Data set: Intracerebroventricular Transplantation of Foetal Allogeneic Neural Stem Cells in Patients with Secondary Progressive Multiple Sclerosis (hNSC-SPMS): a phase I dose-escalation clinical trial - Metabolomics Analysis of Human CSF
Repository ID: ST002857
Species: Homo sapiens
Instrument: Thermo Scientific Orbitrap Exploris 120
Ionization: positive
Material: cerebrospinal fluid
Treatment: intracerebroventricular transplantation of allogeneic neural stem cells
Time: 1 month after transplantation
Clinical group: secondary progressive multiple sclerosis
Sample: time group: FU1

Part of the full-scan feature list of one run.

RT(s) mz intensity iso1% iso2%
5 113.029 6.7e4 - -
5 247.943 5.0e4 - -
5 249.957 4.9e4 - -
5 115.964 2.6e5 - -
6 102.128 1.5e5 - -
6 119.029 8.6e4 - -
6 98.016 7.0e4 - -
6 69.994 4.2e4 - -
6 74.060 4.1e4 - -
6 112.520 9.2e4 - -
6 114.526 4.1e4 - -
6 107.020 1.4e5 - -
7 115.964 2.3e5 - -
7 113.030 3.9e4 - -
7 83.060 4.1e4 - -
7 68.993 3.9e5 - -
7 87.505 4.1e4 - -
8 115.964 2.1e5 - -
8 485.812 9.6e4 - -
8 112.021 4.5e4 - -
9 101.012 9.5e4 - -
9 114.526 4.3e4 - -
10 92.504 4.5e4 - -
10 239.149 4.0e4 - -
13 467.801 1.0e5 - -
14 484.828 4.4e4 - -
14 266.884 9.1e4 - -
14 255.376 1.0e5 - -
14 112.520 6.5e4 - -
14 114.017 4.0e4 - -
16 291.378 4.1e4 - -
17 169.998 3.9e4 - -
17 252.886 4.7e4 - -
19 275.889 1.2e5 - -
19 177.967 4.2e4 - -
20 303.884 1.8e5 - -
20 292.376 1.4e5 - -
21 217.003 4.4e4 - -
21 149.956 2.3e5 - -
21 227.983 4.3e4 - -
23 259.402 3.9e4 - -
24 174.977 4.3e4 - -
24 101.011 7.3e4 - -
25 83.086 4.1e4 - -
26 106.520 4.0e4 - -
27 187.960 4.7e4 - -
28 101.012 8.5e4 - -
28 87.092 5.2e4 - -
28 184.961 6.4e4 - -
29 258.887 4.5e4 - -
30 110.522 1.2e5 - -
31 112.520 5.6e4 - -
33 75.100 3.9e4 - -
33 101.012 6.6e4 - -
33 110.522 1.1e5 - -
34 373.104 3.9e4 - -
35 92.522 5.0e4 - -
36 102.034 6.4e5 - -
36 141.051 3.8e5 - -
36 91.028 3.1e5 - -
36 98.035 2.6e5 - -
36 113.040 1.2e5 - -
36 99.034 9.2e4 - -
36 243.554 7.7e4 - -
36 103.552 6.2e5 - -
36 139.527 5.9e5 - -
36 255.939 5.8e5 - -
36 218.984 5.7e5 26 35
36 272.942 4.7e5 - -
36 103.055 4.4e5 - -
36 239.967 4.3e5 - -
36 167.013 3.9e5 - -
36 156.051 2.8e5 - -
36 103.548 2.7e5 - -
36 233.618 2.7e5 - -
36 257.977 2.4e5 - -
36 309.975 2.0e5 - -
36 110.542 1.9e5 - -
36 242.623 1.8e5 - -
36 216.951 1.5e5 - -
36 221.618 1.4e5 - -
36 270.031 1.4e5 - -
36 195.061 1.3e5 - -
36 337.970 1.3e5 - -
36 471.208 1.1e5 - -
36 288.956 1.1e5 - -
36 287.959 1.0e5 - -
36 354.082 9.9e4 - -
36 311.972 9.9e4 - -
36 141.027 8.9e4 - -
36 161.030 8.7e4 - -
36 242.995 8.6e4 - -
36 268.948 8.6e4 - -
36 177.051 8.2e4 - -
36 340.917 7.3e4 - -
36 257.936 7.0e4 - -
36 184.045 6.7e4 - -
36 284.028 6.2e4 - -
36 276.948 6.1e4 - -
36 272.572 4.3e4 - -
36 99.531 3.5e5 - -
36 143.997 3.4e5 - -
36 97.053 3.2e5 - -
36 103.543 3.0e5 - -
36 147.025 2.8e5 - -
36 76.039 2.5e5 - -
36 286.958 2.4e5 - -
36 282.031 2.3e5 - -
36 84.034 2.2e5 - -
36 109.561 2.2e5 - -
36 103.561 2.1e5 - -
36 84.012 2.0e5 - -
36 119.014 1.9e5 - -
36 273.950 1.9e5 - -
36 129.018 1.8e5 - -
36 92.541 1.8e5 - -
36 92.541 1.7e5 - -
36 80.034 1.7e5 - -
36 80.532 1.5e5 - -
36 260.010 1.4e5 - -
36 88.023 1.4e5 - -
36 172.039 1.4e5 - -
36 143.048 1.4e5 - -
36 164.067 1.4e5 - -
36 84.960 1.3e5 - -
36 400.939 1.3e5 - -
36 104.542 1.2e5 - -
36 296.966 1.2e5 - -
36 269.011 1.1e5 - -
36 174.025 9.8e4 - -
36 128.520 9.3e4 - -
36 244.052 9.3e4 - -
36 256.015 9.0e4 - -
36 78.037 8.9e4 - -
36 72.530 8.4e4 - -
36 304.969 8.2e4 - -
36 202.971 8.2e4 - -
36 402.936 7.8e4 - -
36 69.032 7.7e4 - -
36 114.022 7.0e4 - -
36 313.238 5.9e4 - -
36 79.516 5.7e4 - -
36 270.946 5.1e4 - -
36 170.041 6.7e5 - -
36 124.041 5.7e5 - -
36 261.005 5.5e5 23 24
36 103.053 5.5e5 - -
36 168.051 5.3e5 15 18
36 97.552 4.2e5 - -
36 82.039 4.0e5 - -
36 75.032 3.6e5 - -
36 95.546 3.6e5 - -
36 218.157 3.6e5 23 -
36 280.063 3.4e5 45 -
36 284.021 3.1e5 33 36
36 156.014 2.9e5 - -
36 93.039 2.6e5 - -
36 423.955 2.6e5 - -
36 317.072 2.5e5 62 -
36 130.966 2.4e5 - -
36 107.040 2.3e5 - -
36 172.045 2.0e5 - -
36 286.026 2.0e5 - -
36 90.045 1.7e5 - -
36 103.051 1.7e5 - -
36 243.054 1.7e5 - -
36 182.962 1.7e5 - -
36 165.051 1.6e5 - -
36 424.956 1.6e5 - -
36 227.944 1.4e5 - -
36 231.035 1.2e5 - -
36 232.173 1.1e5 - -
36 239.016 1.0e5 - -
36 299.964 9.6e4 - -
36 192.062 9.6e4 - -
36 90.047 8.2e4 - -
36 159.014 7.3e4 - -
36 401.940 6.8e4 - -
36 130.159 6.4e4 - -
37 244.947 5.3e5 20 -
37 71.531 4.0e5 - -
37 118.035 3.4e5 - -
37 250.961 2.3e5 - -
37 142.035 2.1e5 - -
37 245.995 1.8e5 - -
37 425.952 1.6e5 38 -
37 134.045 1.6e5 - -
37 130.522 1.6e5 - -
37 284.080 1.5e5 - -
37 281.062 1.3e5 - -
37 140.028 1.2e5 - -
37 142.052 1.2e5 - -
37 122.537 1.1e5 - -
37 234.119 9.5e4 - -
37 284.580 9.5e4 - -
37 206.649 9.3e4 - -
37 112.056 9.0e4 - -
37 87.534 8.1e4 - -
37 466.817 7.8e4 - -
37 162.967 7.6e4 - -
